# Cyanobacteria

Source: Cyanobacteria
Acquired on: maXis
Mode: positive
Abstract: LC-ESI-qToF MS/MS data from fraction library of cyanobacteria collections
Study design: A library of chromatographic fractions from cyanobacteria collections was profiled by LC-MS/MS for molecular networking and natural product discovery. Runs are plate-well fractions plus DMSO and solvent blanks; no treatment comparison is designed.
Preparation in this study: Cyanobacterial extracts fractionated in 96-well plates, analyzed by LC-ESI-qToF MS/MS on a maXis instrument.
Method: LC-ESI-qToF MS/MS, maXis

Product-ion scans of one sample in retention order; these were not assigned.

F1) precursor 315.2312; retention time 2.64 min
{"mz": [151.9606, 152.9410, 158.9649, 162.9704, 165.1280, 178.9436, 179.9675, 186.1219, 197.9709, 221.1350, 230.9632, 238.8719, 238.9919, 240.9896, 242.1712, 246.2357, 248.9726, 253.0904, 254.1616, 257.9781, 267.0495, 272.0516, 272.9813, 276.0807, 278.9251, 283.0783, 293.9862, 299.2574, 304.0583, 313.1686, 313.2068], "height": [47, 51, 50, 59, 46, 44, 86, 54, 45, 56, 55, 45, 56, 51, 50, 56, 44, 74, 54, 35, 57, 52, 51, 52, 45, 46, 51, 66, 64, 47, 100]}

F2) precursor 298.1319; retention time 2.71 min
{"mz": [119.0501, 138.1003, 143.9967, 153.0394, 162.9747, 175.9427, 191.0436, 210.0468, 216.0683, 217.9856, 219.0993, 219.9468, 220.9307, 223.1577, 226.0836, 230.2710, 233.0971, 237.1170, 239.0889, 240.9836, 241.0173, 241.9946, 247.0544, 251.0839, 251.1501, 252.1034, 257.2486, 262.1806, 268.0943, 271.0971, 279.1556, 279.2274, 280.1148, 290.9435, 295.7151, 296.1143], "height": [18, 17, 17, 19, 61, 18, 20, 22, 19, 20, 51, 18, 18, 17, 19, 22, 20, 24, 20, 34, 19, 22, 18, 20, 18, 28, 49, 18, 19, 21, 19, 19, 100, 20, 27, 26]}

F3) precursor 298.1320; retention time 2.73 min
{"mz": [99.0959, 101.0068, 137.0988, 148.1093, 151.1081, 162.9722, 164.0761, 167.0849, 182.9939, 188.9999, 198.9970, 201.1842, 205.0841, 208.0960, 209.0041, 209.0502, 218.1473, 218.8651, 218.9695, 219.0998, 220.1006, 225.8025, 229.0948, 233.0881, 239.2380, 248.1536, 263.1063, 264.0788, 267.1470, 275.2646, 279.2309, 280.1142, 283.9796, 286.7126, 296.1161, 296.1534], "height": [18, 16, 17, 30, 16, 32, 17, 16, 17, 17, 15, 20, 18, 16, 21, 16, 17, 16, 18, 100, 53, 20, 25, 17, 16, 16, 20, 18, 16, 22, 17, 45, 18, 21, 66, 21]}

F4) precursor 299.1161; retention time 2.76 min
{"mz": [101.0028, 102.9299, 119.9639, 131.0823, 133.1019, 140.1447, 142.0761, 143.1074, 150.0263, 158.1003, 162.9743, 178.1351, 179.0713, 185.0916, 198.1220, 209.0472, 215.1303, 219.1003, 223.9522, 239.2379, 240.9822, 257.2481, 261.1344, 263.0578, 268.0865, 275.2645, 281.0661, 281.1161, 283.1016, 283.1821, 284.1942, 284.2411, 285.1511, 297.1098, 297.1443, 297.1735], "height": [18, 22, 24, 21, 19, 19, 18, 17, 24, 22, 45, 21, 21, 19, 21, 23, 24, 100, 21, 19, 50, 49, 22, 18, 21, 26, 23, 20, 18, 19, 20, 21, 18, 18, 21, 29]}

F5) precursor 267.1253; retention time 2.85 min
{"mz": [109.0949, 111.0428, 116.0534, 117.0567, 125.0608, 135.1163, 138.9882, 139.1196, 149.0579, 151.0373, 163.0727, 165.1256, 180.1250, 186.9592, 191.1003, 195.1331, 205.1301, 206.1441, 207.0984, 209.0763, 210.0760, 221.1145, 222.1543, 224.1014, 231.0813, 233.1198, 235.0063, 238.1100, 243.0909, 248.9728, 249.1064, 251.1284, 255.1081, 256.1868, 265.1362, 265.2187], "height": [42, 40, 45, 46, 52, 46, 45, 42, 45, 52, 45, 45, 55, 42, 46, 55, 48, 52, 43, 83, 45, 48, 65, 55, 42, 47, 47, 42, 41, 59, 41, 45, 48, 60, 100, 61]}

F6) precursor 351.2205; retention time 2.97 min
{"mz": [105.0683, 115.0543, 122.0589, 134.0611, 138.0489, 145.0663, 146.1132, 150.0636, 164.0838, 175.0833, 177.0896, 177.1274, 183.1458, 193.0652, 196.1216, 197.2128, 209.1596, 214.0751, 218.0710, 227.1142, 235.1252, 239.2381, 264.9139, 267.2067, 285.1278, 287.1341, 293.1474, 303.1186, 305.2137, 315.1567, 317.1395, 323.6509, 332.1516, 338.1738, 349.1004, 349.1967], "height": [16, 16, 17, 23, 17, 20, 23, 20, 17, 18, 16, 16, 62, 16, 16, 19, 17, 20, 19, 16, 16, 19, 17, 16, 17, 16, 19, 17, 18, 20, 16, 17, 18, 21, 16, 100]}

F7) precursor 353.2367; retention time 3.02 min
{"mz": [107.0838, 119.0871, 125.0607, 126.9819, 135.0769, 153.0912, 163.1191, 165.1280, 169.1052, 169.1259, 187.1469, 191.1455, 198.0465, 215.0808, 217.1228, 219.1007, 222.0860, 235.0679, 241.1781, 246.9357, 253.1600, 271.1235, 273.1933, 277.1001, 281.9143, 289.1794, 292.2383, 295.1953, 305.2393, 329.0940, 331.2383, 333.1685, 335.2780, 336.2188, 351.2138, 351.2908], "height": [26, 35, 35, 33, 33, 27, 31, 30, 28, 28, 33, 36, 25, 33, 30, 27, 27, 27, 26, 30, 31, 25, 32, 24, 34, 43, 26, 32, 26, 27, 34, 26, 30, 25, 100, 36]}

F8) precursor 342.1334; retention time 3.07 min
{"mz": [125.0227, 135.1161, 137.0988, 140.0787, 145.0973, 163.0706, 163.1062, 173.1034, 173.1295, 182.1119, 183.1689, 186.1326, 190.0957, 201.1399, 205.0668, 210.1651, 226.1553, 229.1393, 241.0821, 241.2354, 261.1971, 263.1223, 264.0754, 265.1340, 278.1298, 280.1266, 283.0359, 283.0847, 284.1371, 296.9756, 301.1121, 312.1162, 318.1749, 325.1704, 327.1106, 340.2198], "height": [34, 38, 48, 44, 37, 35, 56, 36, 34, 35, 41, 35, 37, 66, 35, 34, 46, 47, 69, 39, 44, 41, 34, 36, 100, 59, 46, 45, 42, 49, 46, 45, 40, 36, 43, 44]}

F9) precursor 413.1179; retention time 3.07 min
{"mz": [135.0790, 137.0522, 151.0786, 169.0895, 173.0939, 191.0710, 207.9208, 221.1259, 223.0952, 223.1356, 228.0597, 229.1128, 233.1153, 241.1933, 259.1347, 268.2115, 279.1010, 279.1342, 300.9188, 302.9174, 303.1565, 310.0944, 313.1854, 332.9170, 335.1538, 336.1258, 361.1982, 365.1918, 367.1757, 372.7028, 375.2196, 378.2827, 378.6544, 396.2531, 410.1546, 411.2326], "height": [33, 33, 36, 40, 63, 41, 33, 36, 36, 45, 48, 42, 35, 45, 39, 41, 40, 34, 36, 37, 34, 36, 33, 35, 54, 49, 38, 88, 60, 33, 37, 34, 49, 43, 43, 100]}

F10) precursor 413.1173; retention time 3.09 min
{"mz": [103.0612, 141.0579, 147.1179, 148.1213, 149.0941, 165.1268, 175.1438, 196.1131, 217.0551, 223.9164, 229.0586, 233.0090, 243.0513, 253.0807, 263.1578, 285.1309, 301.0362, 307.0496, 307.1832, 309.1140, 333.1676, 335.1721, 336.1236, 353.1647, 359.2115, 369.1652, 370.2213, 371.1331, 383.6663, 387.7152, 393.2313, 399.1422, 403.6955, 405.0441, 410.2227, 411.2320], "height": [18, 16, 14, 14, 24, 13, 14, 15, 15, 13, 13, 15, 20, 14, 27, 13, 13, 13, 17, 13, 14, 13, 15, 13, 13, 14, 16, 13, 16, 14, 14, 19, 14, 13, 13, 100]}

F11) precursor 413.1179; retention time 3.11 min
{"mz": [102.0696, 121.0649, 135.0097, 135.0768, 147.0117, 157.0436, 171.0802, 173.0760, 189.0408, 191.0683, 192.0984, 197.0953, 215.1419, 217.1194, 245.1188, 263.1514, 265.0433, 287.1406, 289.1336, 290.1157, 300.1288, 303.1149, 329.1695, 338.1004, 342.1190, 351.1668, 365.1803, 365.2222, 366.2307, 371.2021, 377.2346, 398.2800, 404.7198, 410.2178, 410.2514, 411.2273], "height": [55, 52, 62, 64, 61, 62, 57, 55, 52, 41, 52, 49, 42, 52, 47, 42, 42, 42, 42, 54, 49, 46, 57, 51, 47, 55, 44, 51, 42, 49, 44, 54, 54, 70, 51, 100]}

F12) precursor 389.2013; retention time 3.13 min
{"mz": [107.0857, 113.0172, 113.0522, 118.0427, 120.0358, 123.1187, 128.0582, 135.0782, 137.0941, 139.0560, 141.0721, 147.0033, 166.9897, 171.1166, 183.0827, 196.1103, 198.0211, 200.0134, 241.0759, 243.1189, 243.1390, 274.1759, 278.2871, 305.2460, 314.1517, 315.2249, 327.1579, 332.0903, 333.0939, 334.0851, 340.1893, 346.1430, 353.2246, 373.1755, 373.2051, 387.1960], "height": [9, 6, 7, 6, 6, 6, 6, 10, 6, 7, 7, 6, 6, 6, 6, 7, 6, 6, 7, 5, 6, 6, 7, 7, 7, 5, 6, 100, 13, 15, 6, 6, 6, 6, 6, 6]}

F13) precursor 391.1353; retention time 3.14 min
{"mz": [111.0264, 117.0695, 135.0807, 135.9849, 147.0046, 151.0517, 153.1083, 164.0309, 166.0413, 167.0509, 168.0548, 184.0692, 189.0600, 198.0147, 200.0172, 200.0820, 209.1278, 217.1314, 225.0763, 243.1151, 256.9355, 261.1248, 270.2589, 287.1406, 296.1153, 299.1987, 326.1436, 332.0894, 333.0913, 334.0859, 334.1891, 335.0913, 370.2749, 375.1002, 375.2153, 389.1952], "height": [5, 4, 13, 4, 12, 5, 6, 6, 6, 7, 4, 4, 4, 9, 6, 4, 4, 4, 4, 4, 4, 4, 4, 4, 5, 4, 4, 100, 32, 36, 4, 11, 4, 4, 4, 6]}

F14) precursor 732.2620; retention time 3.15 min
{"mz": [121.0518, 179.1405, 198.0127, 213.0135, 215.1157, 219.1330, 243.0823, 267.7782, 273.0896, 275.1522, 278.1271, 279.1285, 280.1292, 281.1294, 309.9403, 340.2481, 341.9594, 342.1268, 342.9551, 343.1289, 344.1242, 345.1282, 346.1282, 363.1714, 413.1087, 414.1119, 414.8634, 415.1057, 416.1127, 511.0717, 586.7060, 599.0182, 613.1129, 627.3316, 651.9827, 693.3563], "height": [3, 2, 2, 2, 2, 3, 3, 3, 2, 2, 23, 8, 5, 4, 3, 2, 4, 100, 2, 12, 40, 4, 3, 2, 43, 3, 3, 13, 3, 3, 2, 3, 2, 2, 3, 2]}

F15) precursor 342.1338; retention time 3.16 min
{"mz": [104.9730, 135.0846, 139.1123, 142.9836, 161.1045, 163.0757, 163.1113, 177.1355, 183.1796, 187.0296, 191.1783, 193.1452, 205.1352, 210.0641, 211.0603, 213.1122, 235.1249, 240.2299, 241.2343, 255.0981, 265.1436, 266.1329, 273.1553, 278.1280, 280.1261, 281.1994, 296.9310, 299.1125, 307.2239, 313.1401, 317.1604, 324.3204, 327.1054, 334.1672, 340.0690, 340.1841], "height": [13, 16, 15, 13, 15, 12, 15, 13, 14, 14, 13, 16, 16, 14, 14, 21, 12, 42, 12, 15, 24, 13, 13, 100, 59, 14, 15, 14, 13, 13, 13, 18, 13, 14, 15, 15]}

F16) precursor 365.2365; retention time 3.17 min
{"mz": [109.0635, 131.0800, 135.1160, 137.0568, 149.0285, 157.0959, 162.0455, 166.0933, 173.1348, 179.1058, 182.0797, 185.1213, 202.1223, 207.0866, 207.1381, 217.1137, 231.1354, 232.0803, 247.1575, 248.1377, 249.1356, 251.1279, 255.1394, 263.1273, 267.1175, 276.1631, 289.9970, 319.1595, 335.1865, 346.8800, 347.1692, 347.2122, 348.1339, 348.7543, 358.3332, 363.1030], "height": [46, 52, 46, 54, 53, 52, 46, 46, 59, 52, 53, 59, 53, 63, 55, 60, 57, 54, 45, 47, 81, 67, 53, 52, 53, 55, 49, 48, 49, 55, 52, 100, 52, 65, 57, 52]}

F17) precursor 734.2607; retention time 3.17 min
{"mz": [231.0900, 274.0968, 278.1241, 279.1339, 280.1230, 336.1162, 342.1234, 343.1270, 344.1201, 344.1760, 345.1265, 346.1378, 369.1268, 381.1561, 389.2134, 405.2203, 411.1425, 413.1085, 415.1092, 417.1850, 419.1872, 442.2852, 484.0975, 539.1556, 566.2800, 582.1115, 582.2458, 607.2188, 633.1917, 648.1617, 655.2487, 657.1808, 669.4199, 727.7922, 730.9470, 731.3345], "height": [9, 9, 10, 7, 9, 8, 100, 30, 35, 7, 11, 9, 10, 11, 9, 9, 8, 37, 18, 8, 8, 8, 9, 8, 7, 8, 9, 9, 8, 9, 8, 8, 8, 9, 8, 8]}

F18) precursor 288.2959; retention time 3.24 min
{"mz": [105.0689, 106.0892, 119.0826, 136.9729, 142.0831, 145.1228, 151.0737, 155.0820, 173.0562, 179.1058, 189.1064, 191.0847, 211.9778, 215.1681, 216.1062, 225.1001, 227.1229, 231.0960, 233.1486, 234.0428, 236.1329, 244.2651, 245.1873, 245.2621, 246.1012, 247.1322, 248.1252, 256.0939, 257.1363, 265.0983, 269.1117, 276.0837, 286.1398, 286.1734, 286.2506, 286.3126], "height": [28, 23, 30, 29, 27, 29, 52, 28, 23, 35, 27, 30, 24, 34, 36, 28, 35, 27, 25, 33, 32, 26, 26, 31, 30, 25, 27, 30, 26, 24, 35, 30, 28, 30, 56, 100]}

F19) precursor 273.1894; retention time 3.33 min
{"mz": [91.0546, 105.0689, 106.0708, 109.0635, 120.0925, 120.9380, 123.9858, 133.0973, 134.9982, 136.9757, 140.1141, 145.1007, 152.9483, 163.1075, 174.8963, 188.0899, 189.0887, 195.1028, 196.0936, 197.1199, 199.1485, 203.1057, 207.9123, 209.1128, 213.1603, 214.0895, 214.9786, 225.1331, 231.1744, 236.1973, 245.1301, 247.1357, 256.1150, 256.1768, 271.0709, 271.1135], "height": [36, 28, 26, 24, 29, 26, 29, 30, 26, 24, 25, 53, 33, 23, 25, 26, 23, 25, 25, 29, 24, 24, 37, 28, 25, 24, 25, 32, 100, 24, 25, 27, 25, 32, 38, 29]}

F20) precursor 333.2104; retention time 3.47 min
{"mz": [74.9862, 113.0563, 122.1070, 125.8896, 137.0613, 139.0723, 151.1200, 155.0571, 158.9645, 167.0872, 171.0966, 175.0619, 184.1152, 189.1281, 194.9329, 198.0740, 235.1362, 238.1706, 241.1250, 249.1479, 254.1166, 262.0127, 271.0868, 281.1957, 285.1002, 286.2337, 287.1671, 290.1763, 295.0955, 295.2425, 297.1913, 299.1982, 301.1773, 307.1189, 317.2096, 331.1852], "height": [35, 39, 35, 29, 42, 33, 47, 35, 37, 30, 27, 35, 33, 34, 45, 33, 38, 37, 36, 47, 42, 43, 33, 42, 29, 43, 42, 37, 33, 31, 31, 32, 30, 29, 34, 100]}

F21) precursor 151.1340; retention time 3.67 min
{"mz": [105.0708, 109.0883, 118.9870, 131.9950, 134.0959, 135.1048, 135.1251, 136.1061, 139.0018], "height": [23, 20, 21, 19, 60, 100, 17, 36, 18]}

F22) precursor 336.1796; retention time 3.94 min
{"mz": [55.8917, 91.0564, 103.0526, 109.0676, 121.0657, 121.0994, 122.0669, 122.1030, 135.1156, 136.0753, 136.1194, 137.0591, 138.0932, 139.0747, 145.1044, 146.1048, 159.1227, 161.0413, 163.1115, 163.1412, 164.0708, 164.1160, 192.1066, 207.1037, 219.8522, 232.1772, 253.1122, 258.1936, 258.3023, 259.1313, 267.1531, 293.2219, 300.1970, 301.1957, 319.2476, 334.2050], "height": [11, 18, 18, 10, 100, 38, 22, 18, 15, 12, 11, 10, 65, 10, 9, 9, 10, 11, 90, 10, 9, 9, 14, 11, 9, 11, 9, 9, 9, 10, 9, 10, 86, 28, 10, 24]}

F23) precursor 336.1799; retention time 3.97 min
{"mz": [93.0708, 103.0534, 110.0737, 121.0645, 121.0990, 122.0662, 131.0913, 132.0866, 135.1185, 137.1346, 138.0904, 139.0985, 140.0927, 159.1201, 162.0479, 163.1106, 164.0701, 164.1132, 174.0917, 176.0824, 178.1322, 181.0873, 195.1136, 199.0780, 223.1368, 249.1417, 258.1807, 273.1821, 282.2012, 291.1932, 300.1980, 301.2017, 315.8997, 316.1155, 319.2292, 334.2160], "height": [11, 12, 11, 100, 31, 15, 10, 11, 31, 22, 60, 10, 10, 14, 10, 69, 32, 18, 12, 12, 10, 11, 11, 10, 11, 10, 13, 26, 10, 28, 94, 18, 10, 11, 14, 12]}

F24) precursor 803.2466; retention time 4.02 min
{"mz": [161.0260, 163.0780, 175.1092, 177.0686, 194.1030, 242.1613, 261.0643, 274.0370, 301.1462, 302.1302, 306.0979, 313.1960, 325.2237, 335.1751, 339.2057, 347.1726, 382.1469, 393.2514, 395.2310, 398.2157, 413.1175, 415.1140, 421.2426, 429.4098, 454.1952, 455.1414, 470.1912, 537.2250, 552.9379, 590.2145, 638.1982, 692.5902, 705.1638, 769.2531, 771.2746, 800.9062], "height": [60, 80, 59, 66, 60, 100, 96, 70, 60, 71, 71, 67, 56, 69, 60, 56, 56, 93, 61, 67, 56, 79, 56, 63, 63, 61, 60, 64, 63, 89, 63, 63, 57, 79, 59, 64]}

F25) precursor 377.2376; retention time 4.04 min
{"mz": [56.0211, 121.0975, 131.0843, 151.0832, 159.0823, 181.1246, 181.9665, 187.1055, 193.0800, 193.1006, 219.0665, 229.1183, 230.1315, 235.0573, 235.1672, 237.0815, 243.1004, 250.0878, 251.1274, 257.0338, 278.0177, 288.1829, 302.1622, 312.0101, 315.1853, 316.0196, 329.1673, 329.9816, 331.2336, 333.0607, 337.0758, 339.0407, 339.0737, 361.2655, 362.0678, 375.2165], "height": [29, 29, 32, 29, 41, 31, 25, 28, 31, 31, 60, 25, 31, 26, 33, 31, 24, 28, 33, 25, 27, 54, 26, 26, 28, 26, 28, 37, 29, 24, 26, 27, 30, 27, 25, 100]}

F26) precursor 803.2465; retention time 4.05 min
{"mz": [155.1165, 162.0858, 188.1058, 219.0706, 225.1086, 245.9915, 261.0663, 263.1250, 277.1556, 303.1454, 333.1124, 345.2098, 356.1547, 379.1093, 381.1394, 385.2262, 389.1817, 392.1470, 423.0333, 429.2818, 435.2812, 448.9849, 481.0670, 487.2855, 502.9288, 510.0543, 592.0237, 674.1719, 727.1521, 744.1433, 767.2450, 767.2857, 769.3356, 783.4197, 790.8397, 801.4128], "height": [40, 35, 100, 39, 43, 33, 51, 38, 41, 42, 37, 34, 44, 39, 33, 34, 41, 44, 35, 54, 38, 56, 62, 37, 43, 44, 40, 46, 45, 41, 58, 39, 36, 47, 34, 34]}

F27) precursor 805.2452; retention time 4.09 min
{"mz": [140.0761, 165.0867, 194.1168, 209.1158, 264.1137, 273.0594, 321.1951, 337.1344, 343.1387, 346.1756, 381.1333, 391.2098, 400.2157, 415.1382, 415.2072, 416.1241, 436.1162, 447.2368, 454.1187, 463.2436, 480.0594, 513.1016, 520.9933, 567.1317, 584.1288, 589.1899, 652.6725, 677.0245, 678.8847, 690.0785, 725.1841, 767.2327, 769.2516, 800.2022, 803.2276, 803.4709], "height": [7, 8, 6, 6, 8, 7, 7, 6, 7, 8, 7, 6, 6, 7, 6, 7, 6, 6, 7, 7, 6, 6, 9, 8, 6, 7, 7, 8, 7, 6, 6, 10, 7, 8, 100, 11]}

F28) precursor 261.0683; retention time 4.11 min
{"mz": [105.0709, 107.0847, 118.0750, 121.1007, 122.1033, 123.1407, 135.1160, 136.1232, 162.1240, 163.1125, 164.1145, 181.1241, 182.1234, 187.1494, 197.1231, 201.1699, 203.1363, 219.0945, 220.0731, 222.0649, 237.0757, 257.0438, 258.1233, 259.0652, 259.1261, 259.1373, 259.1891, 259.2899], "height": [18, 18, 25, 100, 12, 20, 57, 30, 20, 67, 19, 54, 15, 21, 20, 32, 19, 24, 22, 25, 19, 19, 22, 30, 15, 20, 19, 24]}

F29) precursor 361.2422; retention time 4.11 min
{"mz": [62.9955, 107.0849, 119.0862, 129.0736, 144.9830, 145.0996, 155.9804, 173.9684, 181.1215, 203.0881, 204.1047, 223.9907, 227.0899, 230.7422, 232.0742, 232.9906, 236.0473, 241.0047, 241.0295, 243.0977, 255.0535, 259.0449, 260.0516, 283.1215, 284.0833, 291.0620, 293.0652, 297.1745, 301.2156, 305.1380, 318.1002, 320.0980, 333.2401, 344.2275, 359.1824, 359.2165], "height": [35, 34, 52, 36, 48, 34, 34, 35, 92, 35, 46, 35, 29, 32, 45, 28, 29, 42, 29, 30, 31, 28, 32, 34, 34, 32, 32, 32, 32, 40, 35, 29, 31, 33, 52, 100]}

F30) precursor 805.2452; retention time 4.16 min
{"mz": [202.0542, 216.0973, 266.1814, 277.1129, 278.1242, 280.1190, 300.1216, 309.0787, 315.1998, 332.1836, 347.1450, 349.1741, 365.1229, 377.1328, 382.1394, 395.0929, 413.1109, 415.0983, 415.1589, 606.0420, 608.9604, 612.1370, 649.2358, 665.1424, 668.0967, 668.8892, 673.1826, 703.2947, 746.1903, 749.2542, 757.2354, 766.1714, 769.2473, 778.8598, 785.4048, 803.2300], "height": [3, 3, 2, 2, 2, 2, 3, 3, 3, 2, 4, 3, 3, 2, 4, 2, 8, 3, 4, 3, 3, 2, 2, 3, 3, 2, 3, 3, 2, 3, 3, 3, 3, 3, 3, 100]}

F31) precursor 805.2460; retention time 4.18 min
{"mz": [213.0017, 216.1061, 244.1196, 260.1479, 261.0699, 290.1393, 313.1927, 343.1465, 346.1773, 349.1631, 367.9271, 377.1261, 378.1277, 379.1112, 383.1367, 396.9781, 407.1934, 412.1275, 413.2231, 422.0113, 466.2301, 479.0620, 585.2170, 611.1430, 626.2002, 650.2589, 703.3055, 721.2836, 723.8352, 725.5173, 735.2627, 754.3579, 760.2615, 768.2425, 802.4115, 803.2294], "height": [4, 5, 4, 4, 6, 6, 5, 4, 6, 6, 4, 4, 4, 4, 5, 4, 4, 5, 5, 6, 4, 4, 5, 4, 4, 4, 4, 6, 5, 4, 4, 6, 4, 5, 6, 100]}

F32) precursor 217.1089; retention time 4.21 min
{"mz": [107.0877, 121.0605, 121.1005, 124.9938, 134.9588, 134.9796, 135.1183, 143.9513, 152.9507, 153.1575, 155.0721, 159.9699, 160.9883, 163.1124, 164.1102, 174.1391, 180.1059, 181.0794, 181.1266, 182.0071, 196.0879, 201.1417, 215.0951], "height": [29, 27, 100, 22, 27, 21, 62, 30, 25, 24, 37, 27, 21, 76, 27, 22, 38, 22, 24, 28, 20, 29, 19]}

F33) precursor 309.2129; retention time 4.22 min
{"mz": [107.0507, 125.1012, 131.0891, 133.9826, 138.9809, 139.0020, 139.1100, 147.0840, 149.0941, 158.1102, 165.0716, 165.0895, 171.1050, 181.9964, 191.1012, 209.1190, 211.1297, 220.9099, 223.1306, 224.1337, 227.9635, 235.0455, 238.1709, 253.9519, 255.1712, 266.9061, 268.0615, 273.1816, 274.1857, 287.9233, 289.1806, 291.1334, 291.1966, 292.1986, 293.2033, 307.1925], "height": [7, 10, 8, 6, 8, 7, 7, 9, 9, 6, 6, 6, 8, 8, 7, 8, 8, 8, 8, 16, 6, 10, 9, 6, 8, 7, 7, 6, 8, 6, 5, 9, 100, 22, 13, 8]}

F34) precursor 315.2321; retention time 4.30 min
{"mz": [90.1188, 107.9709, 109.1174, 133.0604, 137.1032, 149.0648, 165.0816, 165.1277, 179.9135, 182.9801, 203.9027, 215.1492, 224.0650, 230.9596, 237.1490, 257.1807, 265.8859, 291.0734, 297.2016, 297.2497, 299.1466, 310.3779, 313.2090], "height": [44, 54, 45, 43, 54, 56, 58, 42, 50, 37, 53, 53, 37, 37, 37, 40, 36, 49, 50, 58, 44, 39, 100]}

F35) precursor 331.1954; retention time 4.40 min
{"mz": [109.9296, 132.1025, 156.0896, 159.1151, 163.1453, 185.1400, 195.1108, 198.9067, 200.9298, 210.0955, 210.1417, 227.0687, 230.0894, 230.8871, 237.1562, 245.1247, 245.1527, 246.1508, 247.1510, 255.0469, 268.2600, 284.1333, 284.1737, 286.1659, 287.2750, 288.9741, 290.1933, 290.2170, 291.1636, 292.1934, 312.1720, 315.2032, 316.2994, 329.1694, 329.2207], "height": [66, 88, 61, 56, 70, 56, 69, 69, 72, 64, 91, 56, 56, 59, 77, 67, 77, 83, 64, 62, 70, 69, 53, 78, 59, 78, 66, 69, 56, 64, 75, 100, 84, 62, 70]}

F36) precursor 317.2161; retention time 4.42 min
{"mz": [105.0687, 135.0838, 147.0766, 149.1278, 161.0942, 163.1080, 167.1025, 180.9854, 181.1193, 183.1089, 187.1164, 191.1092, 210.0175, 217.1427, 223.0027, 229.1153, 231.1894, 233.2151, 237.0846, 251.0076, 253.0485, 255.1739, 257.1793, 258.2828, 267.0227, 270.9163, 273.1858, 275.1927, 276.0139, 276.9404, 298.1079, 299.1938, 313.2065, 315.1006, 315.1828, 315.2247], "height": [7, 5, 5, 5, 5, 6, 5, 5, 5, 7, 6, 6, 6, 6, 7, 5, 6, 5, 5, 6, 5, 5, 10, 6, 6, 4, 6, 5, 5, 5, 6, 6, 5, 5, 6, 100]}

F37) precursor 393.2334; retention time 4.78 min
{"mz": [119.9919, 123.0764, 138.0695, 149.0549, 163.0677, 165.0866, 166.0904, 174.0337, 174.0809, 175.0696, 193.0728, 195.1189, 205.0855, 207.1119, 219.1030, 223.1271, 235.1304, 236.1343, 237.0722, 263.1651, 273.1448, 276.2154, 279.1587, 289.1782, 291.1905, 304.0781, 318.9733, 329.2156, 336.0608, 345.1702, 347.1776, 348.1926, 350.1709, 359.2138, 375.2572, 391.2091], "height": [3, 4, 3, 4, 3, 4, 4, 4, 3, 4, 3, 3, 7, 3, 5, 6, 100, 7, 5, 4, 4, 4, 4, 10, 4, 4, 3, 5, 5, 4, 8, 3, 6, 11, 4, 10]}

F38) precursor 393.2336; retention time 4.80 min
{"mz": [110.0526, 137.0308, 149.0256, 175.0142, 187.0862, 188.1138, 193.1225, 205.0802, 211.1464, 222.8449, 234.1274, 235.1296, 236.1346, 237.1501, 249.1411, 273.1084, 273.1446, 273.1775, 279.1301, 280.2216, 288.1753, 289.1808, 305.1685, 327.1928, 328.0213, 331.1596, 341.0660, 345.1638, 347.1841, 349.1659, 359.2084, 360.2171, 361.1289, 376.2252, 391.1815, 391.2368], "height": [10, 6, 9, 7, 7, 7, 8, 13, 8, 6, 7, 100, 8, 7, 8, 8, 6, 6, 7, 7, 6, 20, 7, 7, 7, 6, 8, 7, 14, 7, 7, 8, 8, 7, 7, 7]}

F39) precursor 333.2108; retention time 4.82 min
{"mz": [117.0734, 121.0259, 131.0865, 145.0993, 151.0724, 169.0957, 171.1213, 173.0886, 181.0602, 195.0971, 206.1248, 207.0980, 208.1079, 209.1185, 224.0974, 238.0352, 242.1455, 245.1492, 246.1567, 247.1269, 247.1641, 248.1684, 259.1675, 263.1602, 267.1005, 273.1216, 273.1799, 275.2008, 276.1708, 278.1437, 286.1520, 287.1619, 288.1697, 289.1530, 316.2007, 331.1900], "height": [8, 5, 6, 5, 5, 7, 5, 5, 7, 5, 10, 59, 6, 5, 5, 6, 6, 6, 100, 7, 19, 5, 11, 5, 5, 6, 5, 5, 6, 6, 6, 34, 5, 11, 7, 9]}

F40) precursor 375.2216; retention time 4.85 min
{"mz": [119.0434, 160.0754, 165.1225, 189.0843, 193.0856, 193.1228, 194.1210, 201.1245, 217.0841, 220.1353, 232.1193, 234.1552, 235.1317, 251.1306, 255.2312, 255.9311, 288.1695, 288.1931, 292.1593, 296.1629, 305.1724, 309.1519, 309.2219, 313.1924, 323.1884, 323.9294, 329.1807, 331.1919, 340.1887, 357.2786, 358.2460, 359.2268, 373.1683, 373.1953, 373.2325, 373.2632], "height": [42, 40, 32, 37, 37, 32, 63, 31, 32, 30, 38, 59, 75, 33, 73, 31, 100, 40, 33, 31, 56, 33, 49, 38, 33, 36, 40, 74, 33, 33, 32, 42, 34, 55, 45, 50]}
